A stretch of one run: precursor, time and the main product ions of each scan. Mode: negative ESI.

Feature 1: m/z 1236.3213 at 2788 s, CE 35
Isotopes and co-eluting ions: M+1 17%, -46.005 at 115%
567.2986 15%
642.0392 100%
804.5198 14%
985.1674 18%
1027.3386 33%
1061.4026 19%
1104.1624 14%
1174.7996 10%
1216.9531 16%
1218.3361 11%

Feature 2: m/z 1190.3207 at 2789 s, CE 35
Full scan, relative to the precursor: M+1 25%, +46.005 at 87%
751.2922 11%
895.2412 100%
979.2985 52%
1017.4558 19%
1032.3815 22%
1040.4773 20%
1050.7299 11%
1121.6000 25%
1171.2711 48%
1172.2104 20%

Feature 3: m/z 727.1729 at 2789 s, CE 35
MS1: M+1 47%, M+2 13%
367.2797 18%
522.3790 14%
537.7646 15%
603.1747 12%
666.4346 35%
672.6363 20%
684.7131 21%
690.4553 22%
708.2608 100%
709.2610 28%

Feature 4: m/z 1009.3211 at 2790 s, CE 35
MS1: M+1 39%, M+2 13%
299.1631 5%
593.2796 100%
594.2462 10%
972.3468 3%
991.5354 2%

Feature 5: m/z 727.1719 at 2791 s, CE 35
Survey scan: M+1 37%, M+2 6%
393.4592 34%
434.4313 57%
551.3394 32%
564.3870 44%
588.1495 32%
655.1908 32%
666.5085 100%
683.2437 41%
684.5665 75%
709.0399 93%

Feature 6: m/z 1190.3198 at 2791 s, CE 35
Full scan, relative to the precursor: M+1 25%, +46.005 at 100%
447.3145 14%
593.0855 18%
594.6868 100%
595.4564 26%
871.0710 25%
939.4121 17%
996.2174 37%
1073.9644 15%
1158.1368 14%
1171.4227 31%

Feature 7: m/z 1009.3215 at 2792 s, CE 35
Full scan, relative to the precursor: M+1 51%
299.1165 4%
593.2467 100%
594.2075 4%

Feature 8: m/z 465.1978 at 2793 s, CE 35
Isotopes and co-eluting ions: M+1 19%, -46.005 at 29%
161.1342 2%
220.9988 2%
292.9395 3%
303.0502 3%
310.9348 13%
333.3479 4%
419.1025 100%
447.2388 13%

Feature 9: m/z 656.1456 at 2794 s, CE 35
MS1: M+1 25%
457.2910 5%
593.2538 64%
594.3334 100%

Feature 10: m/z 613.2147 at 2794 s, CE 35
199.1145 63%
323.0102 6%
397.4313 8%
413.2531 100%
431.3521 47%
448.3300 13%
475.3959 90%
479.3605 6%
594.4183 13%
595.2556 22%

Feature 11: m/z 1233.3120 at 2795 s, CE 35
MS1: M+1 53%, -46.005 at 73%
398.2372 100%
770.3591 36%
1213.2118 90%

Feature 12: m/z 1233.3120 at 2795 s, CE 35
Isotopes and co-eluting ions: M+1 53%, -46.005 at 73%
660.3107 34%
770.3998 67%
918.6530 53%
921.0355 39%
1144.4978 33%
1171.4128 47%
1202.5753 100%

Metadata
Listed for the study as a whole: Petroselinum crispum, blank sample
MS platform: LTQ-FT (Thermo Fisher Scientific)
This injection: cultivar: Paramount; treatment: cultivation shelf grown; organism: Petroselinum crispum; tissue: shoot
Study: LC-MS analysis of parsley
Repository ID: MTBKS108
